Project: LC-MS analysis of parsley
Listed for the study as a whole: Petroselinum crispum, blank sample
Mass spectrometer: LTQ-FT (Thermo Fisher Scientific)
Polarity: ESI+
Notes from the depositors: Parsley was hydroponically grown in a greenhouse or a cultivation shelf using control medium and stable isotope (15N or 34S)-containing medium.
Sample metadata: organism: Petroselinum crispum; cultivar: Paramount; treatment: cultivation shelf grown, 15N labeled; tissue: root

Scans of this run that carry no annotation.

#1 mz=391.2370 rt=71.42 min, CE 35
115.018 5% | 130.971 23% | 142.998 16% | 148.995 2% | 160.959 100% | 185.061 29% | 261.196 9% | 345.315 1% | 373.231 22%

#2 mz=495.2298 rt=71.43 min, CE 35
173.097 2% | 189.026 2% | 219.048 36% | 220.081 4% | 235.073 1% | 243.142 12% | 244.180 4% | 253.114 13% | 254.166 1% | 275.141 7% | 276.228 4% | 277.188 1% | 319.313 1% | 347.272 2% | 355.364 1% | 356.250 1% | 365.133 100% | 366.229 33% | 373.282 2% | 431.073 2% | 477.251 15% | 478.327 7%

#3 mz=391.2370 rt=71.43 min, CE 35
114.983 4% | 130.961 23% | 143.000 15% | 149.038 1% | 160.992 100% | 162.081 5% | 185.015 26% | 186.103 2% | 261.198 14% | 262.323 2% | 373.216 24% | 374.283 5%

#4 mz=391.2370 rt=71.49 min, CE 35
115.008 5% | 130.989 25% | 143.091 16% | 149.060 3% | 160.020 4% | 161.027 100% | 185.042 29% | 261.251 16% | 345.370 1% | 373.214 28%

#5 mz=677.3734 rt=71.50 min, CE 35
301.341 18% | 325.241 15% | 339.386 27% | 383.165 24% | 401.165 13% | 417.162 19% | 418.403 40% | 515.791 15% | 525.746 12% | 528.234 13% | 529.180 14% | 539.569 17% | 568.781 34% | 597.496 19% | 601.229 21% | 612.712 23% | 617.432 16% | 621.744 14% | 633.584 13% | 658.607 19% | 659.490 100% | 667.917 15%

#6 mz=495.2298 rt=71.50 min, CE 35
173.105 3% | 189.042 3% | 219.083 40% | 220.172 6% | 234.987 2% | 243.118 11% | 244.179 5% | 253.081 14% | 254.149 3% | 275.169 7% | 276.247 5% | 319.372 2% | 347.340 2% | 355.360 2% | 365.147 100% | 366.155 48% | 373.384 3% | 374.415 1% | 431.198 2% | 432.180 2% | 477.270 15% | 478.318 9%

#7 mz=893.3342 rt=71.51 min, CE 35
301.330 8% | 429.402 11% | 489.652 9% | 509.002 10% | 541.596 7% | 554.485 9% | 631.143 9% | 650.447 17% | 658.609 24% | 702.417 9% | 717.641 8% | 728.483 8% | 732.530 8% | 734.689 11% | 743.967 9% | 744.673 10% | 764.309 15% | 770.786 14% | 842.378 7% | 848.367 11% | 874.240 100% | 875.347 44%

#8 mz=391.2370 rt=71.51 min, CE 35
114.998 5% | 130.960 23% | 132.004 4% | 143.044 15% | 144.083 4% | 149.069 2% | 161.032 100% | 162.056 18% | 185.037 28% | 186.070 6% | 261.240 32% | 262.292 9% | 345.354 2% | 346.315 1% | 355.367 1% | 373.233 33% | 374.290 22%

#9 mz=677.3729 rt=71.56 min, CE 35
237.026 17% | 302.331 13% | 453.334 13% | 497.114 26% | 498.366 24% | 515.529 15% | 539.399 13% | 561.628 36% | 569.090 35% | 578.957 25% | 598.142 22% | 599.431 31% | 600.172 33% | 603.513 40% | 614.607 18% | 617.722 16% | 633.253 26% | 653.527 26% | 655.198 19% | 659.063 100% | 659.856 17% | 668.570 22%

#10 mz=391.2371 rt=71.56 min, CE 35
115.039 4% | 131.006 28% | 142.918 14% | 149.085 4% | 160.939 100% | 167.036 1% | 185.094 29% | 243.074 1% | 261.211 17% | 345.313 1% | 373.303 34%

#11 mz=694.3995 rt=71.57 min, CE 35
377.394 39% | 443.177 31% | 485.482 26% | 490.420 17% | 501.776 28% | 503.522 23% | 505.234 17% | 527.199 20% | 541.234 45% | 546.314 25% | 562.394 46% | 563.108 32% | 564.211 28% | 586.071 47% | 648.453 26% | 649.559 24% | 650.790 28% | 659.522 16% | 675.582 100% | 676.585 71% | 677.239 33% | 683.182 23%

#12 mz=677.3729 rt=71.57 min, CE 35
300.958 50% | 355.300 25% | 390.293 37% | 410.139 60% | 436.349 46% | 479.823 41% | 499.951 66% | 503.663 27% | 505.536 28% | 513.235 34% | 558.427 25% | 561.987 26% | 573.847 30% | 597.215 32% | 615.121 55% | 631.686 81% | 641.540 26% | 653.875 25% | 659.151 60% | 659.816 100% | 660.667 66% | 668.727 58%

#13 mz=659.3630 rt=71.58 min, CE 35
243.178 10% | 261.299 12% | 303.298 12% | 317.193 11% | 323.348 10% | 333.327 15% | 335.321 94% | 341.390 10% | 345.360 14% | 351.294 30% | 369.351 45% | 377.294 31% | 387.397 20% | 389.339 10% | 405.338 15% | 419.407 28% | 425.337 13% | 443.426 100% | 461.467 48% | 479.331 91% | 497.526 21% | 641.309 11%

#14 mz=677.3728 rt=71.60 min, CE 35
362.726 11% | 445.821 14% | 477.335 11% | 478.286 15% | 514.854 10% | 535.385 30% | 545.594 12% | 547.320 22% | 561.621 14% | 589.396 16% | 595.740 17% | 603.392 39% | 604.506 10% | 615.378 20% | 631.070 10% | 639.290 19% | 654.478 14% | 657.344 13% | 658.464 38% | 659.570 100% | 660.872 11% | 665.080 13%

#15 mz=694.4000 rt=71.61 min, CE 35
315.183 15% | 319.335 14% | 377.331 31% | 447.880 14% | 489.712 17% | 491.184 24% | 497.322 22% | 523.621 24% | 539.355 14% | 541.423 33% | 562.648 23% | 564.409 27% | 572.238 16% | 575.533 20% | 579.671 14% | 608.838 14% | 631.853 15% | 649.520 23% | 666.709 23% | 672.721 18% | 675.382 100% | 676.596 42%

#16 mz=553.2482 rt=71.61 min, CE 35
180.956 2% | 311.090 1% | 405.271 100% | 406.125 1% | 423.305 7% | 477.273 8% | 535.480 2%

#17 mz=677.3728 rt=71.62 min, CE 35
335.677 19% | 382.177 27% | 383.057 18% | 403.240 21% | 418.245 19% | 442.336 23% | 501.487 20% | 511.474 32% | 515.173 57% | 528.599 21% | 556.275 20% | 566.830 40% | 590.337 26% | 602.664 21% | 604.068 22% | 617.422 20% | 623.673 43% | 628.469 53% | 638.298 20% | 659.722 88% | 660.665 100% | 669.036 57%

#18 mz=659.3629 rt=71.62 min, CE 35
261.300 14% | 301.229 10% | 303.364 15% | 315.344 16% | 323.343 16% | 327.299 11% | 333.343 16% | 335.411 76% | 341.363 12% | 351.387 39% | 369.399 39% | 377.463 36% | 387.446 23% | 405.433 12% | 419.472 23% | 425.381 18% | 443.401 99% | 461.464 58% | 479.443 100% | 497.331 25% | 511.389 11% | 641.422 16%

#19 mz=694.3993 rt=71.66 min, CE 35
377.265 62% | 389.194 28% | 399.357 36% | 403.834 42% | 441.782 49% | 451.268 37% | 487.228 35% | 507.494 35% | 515.227 32% | 524.191 30% | 540.410 36% | 541.501 95% | 563.294 52% | 611.014 37% | 633.675 51% | 650.553 41% | 654.875 30% | 658.905 47% | 659.541 30% | 673.363 31% | 675.587 100% | 676.509 72%

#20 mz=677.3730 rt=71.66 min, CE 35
268.103 19% | 324.809 45% | 351.666 21% | 406.789 22% | 427.361 32% | 435.429 33% | 464.410 46% | 523.250 38% | 530.386 34% | 548.141 37% | 563.598 21% | 570.260 57% | 572.310 22% | 597.265 41% | 598.599 29% | 604.514 23% | 618.865 59% | 648.013 22% | 649.706 21% | 659.471 62% | 660.267 100% | 661.007 26%

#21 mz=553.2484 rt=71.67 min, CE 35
181.028 1% | 311.267 1% | 405.289 100% | 422.462 2% | 423.286 7% | 476.803 2% | 477.469 7% | 535.527 2%

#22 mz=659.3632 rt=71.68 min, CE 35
261.268 21% | 273.166 7% | 303.328 13% | 317.230 7% | 327.342 16% | 333.355 13% | 335.316 71% | 345.380 9% | 351.370 47% | 353.292 10% | 359.291 7% | 369.352 34% | 377.340 31% | 387.406 16% | 405.349 18% | 419.349 22% | 425.455 20% | 443.417 94% | 461.372 59% | 479.445 100% | 497.393 28% | 641.222 13%

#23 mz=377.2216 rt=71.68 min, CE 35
119.026 6% | 128.950 3% | 134.923 4% | 146.162 9% | 147.050 100% | 331.043 1% | 359.407 4%

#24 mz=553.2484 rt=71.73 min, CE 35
180.955 1% | 319.258 1% | 405.286 100% | 423.105 8% | 477.277 8% | 535.314 2%

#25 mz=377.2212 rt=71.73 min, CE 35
118.974 6% | 128.990 4% | 135.046 5% | 146.029 9% | 146.959 100% | 341.152 1% | 358.683 2% | 359.302 5%

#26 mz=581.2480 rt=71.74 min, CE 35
281.038 17% | 301.071 29% | 357.179 10% | 365.241 12% | 367.274 17% | 369.208 23% | 386.715 10% | 387.321 38% | 393.256 11% | 395.289 10% | 406.355 18% | 411.204 21% | 413.279 16% | 415.308 9% | 429.302 17% | 433.332 98% | 451.421 31% | 521.363 21% | 535.459 25% | 545.317 13% | 562.539 10% | 563.359 100%

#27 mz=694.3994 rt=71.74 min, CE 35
266.984 21% | 354.286 15% | 370.133 16% | 377.391 44% | 378.350 31% | 405.153 13% | 456.305 11% | 497.294 35% | 498.278 31% | 515.077 23% | 542.514 17% | 545.626 16% | 556.808 14% | 583.271 16% | 587.327 18% | 614.462 21% | 619.504 10% | 659.490 14% | 662.571 11% | 667.499 14% | 676.495 47% | 677.378 100%

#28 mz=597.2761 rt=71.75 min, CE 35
180.941 1% | 243.196 1% | 275.143 1% | 404.486 14% | 405.307 100% | 423.287 3% | 461.392 1% | 521.345 3% | 579.410 2%

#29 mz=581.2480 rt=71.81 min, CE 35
281.251 16% | 301.157 29% | 349.136 9% | 357.211 8% | 367.171 10% | 369.319 18% | 387.214 34% | 393.190 11% | 395.190 9% | 405.284 7% | 406.404 13% | 411.085 21% | 413.141 18% | 429.326 15% | 433.342 92% | 451.350 27% | 517.406 9% | 521.449 20% | 535.465 19% | 545.440 15% | 562.765 18% | 563.433 100%

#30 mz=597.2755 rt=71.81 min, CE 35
181.148 1% | 275.231 1% | 355.212 1% | 404.475 14% | 405.345 100% | 406.324 1% | 423.281 3% | 461.381 2% | 521.436 2% | 579.415 2%

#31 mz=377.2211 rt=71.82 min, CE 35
119.001 7% | 128.975 4% | 135.009 5% | 146.137 10% | 146.965 100% | 319.157 2% | 331.160 1% | 345.208 1% | 358.321 3% | 359.237 7%

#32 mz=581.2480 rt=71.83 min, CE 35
281.114 17% | 301.126 27% | 357.129 11% | 365.135 9% | 367.284 11% | 369.212 18% | 387.196 35% | 388.362 12% | 393.173 10% | 406.388 16% | 411.224 21% | 413.199 19% | 429.247 19% | 433.271 75% | 434.327 22% | 451.291 29% | 517.342 9% | 521.384 21% | 535.342 21% | 545.339 12% | 563.300 100% | 564.343 33%

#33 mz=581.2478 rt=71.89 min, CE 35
281.095 13% | 301.084 21% | 357.188 6% | 365.235 8% | 367.259 9% | 369.156 20% | 387.167 40% | 393.148 11% | 395.244 7% | 405.290 9% | 406.264 15% | 411.219 21% | 413.255 15% | 415.219 7% | 429.343 18% | 433.259 82% | 451.266 21% | 517.385 7% | 521.263 21% | 535.366 17% | 545.304 10% | 563.294 100%

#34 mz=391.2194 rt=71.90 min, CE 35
114.999 7% | 131.057 6% | 142.975 11% | 149.057 1% | 160.964 100% | 177.154 1% | 184.993 9% | 196.992 12% | 215.034 4% | 227.128 4% | 243.123 2% | 261.205 7% | 279.112 1% | 325.223 6% | 327.355 1% | 345.297 2% | 355.316 3% | 363.273 5% | 373.243 32%

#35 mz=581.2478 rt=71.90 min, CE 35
281.154 14% | 301.190 24% | 341.124 8% | 365.286 9% | 367.276 9% | 369.191 20% | 387.187 39% | 388.320 11% | 393.251 12% | 406.330 17% | 411.229 22% | 413.239 11% | 429.245 17% | 433.314 79% | 434.291 23% | 451.311 20% | 521.368 18% | 535.395 20% | 536.365 8% | 545.239 10% | 563.332 100% | 564.301 28%

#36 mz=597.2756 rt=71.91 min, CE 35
181.072 2% | 243.195 2% | 319.115 2% | 404.272 8% | 405.285 100% | 406.356 1% | 423.145 3% | 461.484 3% | 521.341 3% | 565.469 2% | 578.448 2% | 579.455 4%

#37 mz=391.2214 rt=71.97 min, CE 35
114.969 5% | 130.986 2% | 142.952 11% | 149.014 1% | 159.934 2% | 160.989 100% | 177.189 1% | 185.042 8% | 197.024 8% | 215.109 4% | 217.188 1% | 227.101 2% | 261.330 4% | 325.215 3% | 345.349 1% | 355.338 1% | 363.353 3% | 373.242 22%

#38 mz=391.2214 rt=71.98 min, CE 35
114.944 5% | 131.004 4% | 143.031 11% | 160.995 100% | 162.087 10% | 177.182 1% | 185.083 9% | 197.050 9% | 198.056 1% | 215.054 3% | 227.104 3% | 243.247 1% | 261.217 7% | 262.214 2% | 325.272 3% | 327.309 1% | 345.300 2% | 355.399 2% | 363.358 4% | 373.282 25% | 374.318 8%

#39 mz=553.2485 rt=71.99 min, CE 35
181.037 2% | 311.156 1% | 319.159 1% | 405.264 100% | 406.308 40% | 423.148 10% | 424.268 3% | 477.264 7% | 478.338 3% | 535.265 2% | 536.445 2%

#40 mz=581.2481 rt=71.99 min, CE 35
281.153 19% | 301.232 25% | 367.182 13% | 369.167 16% | 387.272 33% | 388.295 11% | 393.144 9% | 395.193 9% | 406.327 15% | 411.195 17% | 413.189 20% | 415.308 8% | 429.241 14% | 433.288 81% | 434.391 18% | 451.285 25% | 517.310 10% | 521.266 16% | 535.347 19% | 545.344 9% | 563.302 100% | 564.400 34%

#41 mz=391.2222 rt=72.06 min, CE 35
114.994 6% | 131.046 2% | 143.021 10% | 149.044 1% | 160.988 100% | 185.097 7% | 197.040 5% | 215.156 2% | 227.050 2% | 261.230 4% | 325.271 2% | 363.385 2% | 373.237 16%

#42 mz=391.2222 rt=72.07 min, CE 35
114.950 6% | 131.039 2% | 143.028 10% | 161.019 100% | 162.086 6% | 185.045 7% | 197.109 6% | 215.069 2% | 227.112 2% | 261.250 4% | 262.174 1% | 325.323 2% | 345.269 2% | 355.335 1% | 363.389 3% | 373.262 18% | 374.393 5%

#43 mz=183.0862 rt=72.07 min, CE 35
68.954 4% | 86.995 1% | 98.934 3% | 110.986 3% | 123.078 1% | 129.039 11% | 141.938 6% | 146.970 64% | 155.042 2% | 165.057 100%

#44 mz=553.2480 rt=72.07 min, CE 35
180.995 2% | 311.156 2% | 319.104 1% | 405.331 100% | 406.329 47% | 423.178 10% | 424.149 3% | 477.292 6% | 478.312 4% | 535.382 3% | 536.324 1%

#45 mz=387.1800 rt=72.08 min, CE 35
119.007 38% | 127.019 40% | 137.085 10% | 145.025 15% | 203.028 6% | 223.232 4% | 233.085 25% | 235.288 5% | 245.141 16% | 263.173 57% | 265.211 51% | 281.129 100% | 297.274 4% | 314.393 10% | 323.272 4% | 324.685 5% | 326.705 8% | 351.138 6% | 359.037 9% | 368.661 20% | 369.351 54% | 377.949 4%

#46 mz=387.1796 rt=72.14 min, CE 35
119.079 34% | 127.036 39% | 137.025 7% | 145.001 14% | 157.173 3% | 185.116 3% | 202.968 8% | 214.910 6% | 223.174 6% | 232.977 25% | 235.152 4% | 245.046 16% | 263.109 64% | 265.165 40% | 281.115 100% | 283.030 3% | 326.368 2% | 327.299 5% | 341.267 5% | 359.160 3% | 368.328 6% | 369.317 30%

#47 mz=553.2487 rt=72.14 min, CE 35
181.014 1% | 311.186 1% | 319.295 1% | 404.495 8% | 405.356 100% | 423.288 7% | 477.288 9% | 534.598 1% | 535.368 2%

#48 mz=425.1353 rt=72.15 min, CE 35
175.133 4% | 211.139 3% | 237.089 6% | 252.277 4% | 254.958 6% | 279.237 5% | 281.308 6% | 282.242 4% | 351.313 4% | 365.449 6% | 367.283 8% | 378.194 7% | 379.167 7% | 383.190 3% | 388.394 29% | 389.432 10% | 393.482 5% | 396.309 6% | 397.180 8% | 406.259 100% | 407.443 52% | 410.122 4%

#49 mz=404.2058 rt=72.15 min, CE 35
212.028 4% | 273.208 2% | 274.277 2% | 275.235 1% | 281.101 1% | 341.171 3% | 343.237 1% | 355.286 1% | 358.269 1% | 359.041 2% | 369.290 2% | 376.348 2% | 385.418 5% | 387.190 100% | 395.394 2%

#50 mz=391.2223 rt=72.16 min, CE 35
114.948 5% | 131.093 2% | 143.016 11% | 160.995 100% | 162.030 8% | 185.040 9% | 185.949 1% | 197.063 4% | 215.099 1% | 227.075 2% | 261.248 3% | 325.280 1% | 345.413 2% | 355.329 1% | 363.308 2% | 373.251 16% | 374.259 6%

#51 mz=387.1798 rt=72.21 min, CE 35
118.945 35% | 127.003 41% | 137.097 8% | 144.913 14% | 173.119 2% | 184.997 2% | 203.121 7% | 223.206 7% | 233.047 21% | 235.093 2% | 245.121 18% | 261.098 2% | 263.121 53% | 265.155 29% | 281.186 100% | 296.323 2% | 326.683 3% | 327.396 1% | 341.218 2% | 359.411 3% | 369.174 19% | 377.922 2%

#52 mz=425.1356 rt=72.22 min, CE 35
215.033 5% | 237.185 10% | 255.192 6% | 257.178 5% | 263.258 8% | 282.331 9% | 306.933 5% | 311.212 5% | 331.315 5% | 364.141 6% | 365.311 8% | 367.413 6% | 378.377 5% | 386.454 6% | 388.221 28% | 389.415 12% | 392.411 4% | 396.678 7% | 406.276 100% | 407.376 79% | 415.409 13% | 423.340 4%

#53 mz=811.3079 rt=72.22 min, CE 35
321.247 12% | 322.669 14% | 425.418 10% | 426.277 18% | 427.218 37% | 441.287 25% | 457.435 34% | 507.487 12% | 581.621 13% | 605.708 14% | 617.115 10% | 633.645 12% | 705.624 12% | 723.267 22% | 750.871 11% | 768.717 11% | 770.088 13% | 778.117 23% | 779.555 100% | 782.254 17% | 787.146 10% | 793.357 24%

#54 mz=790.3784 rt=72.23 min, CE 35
405.274 30% | 459.414 24% | 515.170 20% | 533.088 33% | 557.648 42% | 584.085 28% | 590.563 24% | 629.921 43% | 643.660 16% | 660.475 32% | 675.447 26% | 689.877 27% | 697.670 26% | 714.404 20% | 730.258 17% | 744.266 37% | 745.359 18% | 753.889 26% | 771.674 100% | 772.336 95% | 773.043 39% | 778.497 24%

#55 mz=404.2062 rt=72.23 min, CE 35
369.311 2% | 385.239 2% | 387.090 100%

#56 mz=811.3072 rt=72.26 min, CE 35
425.385 11% | 427.456 45% | 441.380 14% | 457.490 32% | 501.359 11% | 527.365 13% | 537.311 12% | 601.796 9% | 629.157 9% | 663.488 14% | 667.149 12% | 681.578 24% | 707.572 12% | 713.519 28% | 746.496 9% | 751.379 26% | 761.552 26% | 770.359 25% | 775.595 15% | 779.655 69% | 792.530 20% | 793.657 100%

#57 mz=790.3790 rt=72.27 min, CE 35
394.132 33% | 576.354 40% | 582.983 40% | 590.435 40% | 631.265 30% | 642.026 54% | 670.349 43% | 671.445 36% | 699.076 71% | 702.700 64% | 707.422 100% | 731.085 33% | 743.406 32% | 745.128 41% | 745.881 29% | 752.439 76% | 754.485 31% | 759.863 25% | 771.496 88% | 772.258 78% | 773.175 58% | 777.369 55%

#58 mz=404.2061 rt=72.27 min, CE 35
341.374 1% | 369.321 1% | 385.335 2% | 387.268 100%

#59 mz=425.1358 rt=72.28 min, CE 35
185.055 8% | 213.051 6% | 237.117 12% | 255.271 8% | 279.269 7% | 291.139 7% | 294.932 8% | 297.089 11% | 301.895 8% | 309.127 9% | 313.158 12% | 364.447 21% | 365.366 18% | 378.365 11% | 379.430 6% | 383.059 9% | 393.338 15% | 396.397 22% | 406.327 74% | 407.347 100% | 415.415 9% | 416.354 12%

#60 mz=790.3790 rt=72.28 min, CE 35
483.219 14% | 491.040 23% | 545.500 19% | 549.541 15% | 581.973 14% | 583.643 32% | 589.597 17% | 603.991 14% | 637.175 46% | 666.158 35% | 671.460 26% | 677.810 15% | 697.790 14% | 700.420 33% | 709.416 57% | 729.152 23% | 731.320 19% | 747.509 16% | 773.479 100% | 781.781 14% | 786.333 21% | 788.757 22%

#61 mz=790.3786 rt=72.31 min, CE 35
382.102 41% | 489.499 22% | 516.019 21% | 530.547 27% | 538.578 51% | 642.525 48% | 643.276 29% | 657.399 91% | 659.307 57% | 661.485 22% | 666.270 51% | 685.527 37% | 719.312 42% | 725.238 39% | 741.065 45% | 745.622 55% | 746.461 22% | 752.947 34% | 770.514 38% | 771.498 63% | 772.255 100% | 777.883 46%

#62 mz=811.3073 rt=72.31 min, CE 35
353.267 11% | 363.321 16% | 427.418 35% | 457.545 18% | 561.409 21% | 597.882 20% | 625.067 18% | 675.744 21% | 693.354 12% | 705.550 14% | 713.355 10% | 717.436 16% | 753.587 16% | 762.784 14% | 767.417 17% | 773.935 16% | 775.906 10% | 779.536 100% | 792.467 48% | 793.456 77% | 794.218 10% | 797.814 26%

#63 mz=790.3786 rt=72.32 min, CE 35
359.221 24% | 381.470 20% | 447.329 21% | 469.761 48% | 549.433 21% | 602.255 25% | 611.935 75% | 629.193 33% | 655.579 21% | 673.776 25% | 675.415 20% | 694.061 27% | 703.280 35% | 711.278 75% | 712.824 19% | 729.399 21% | 731.366 33% | 755.629 27% | 759.734 84% | 772.824 100% | 773.694 76% | 776.015 54%
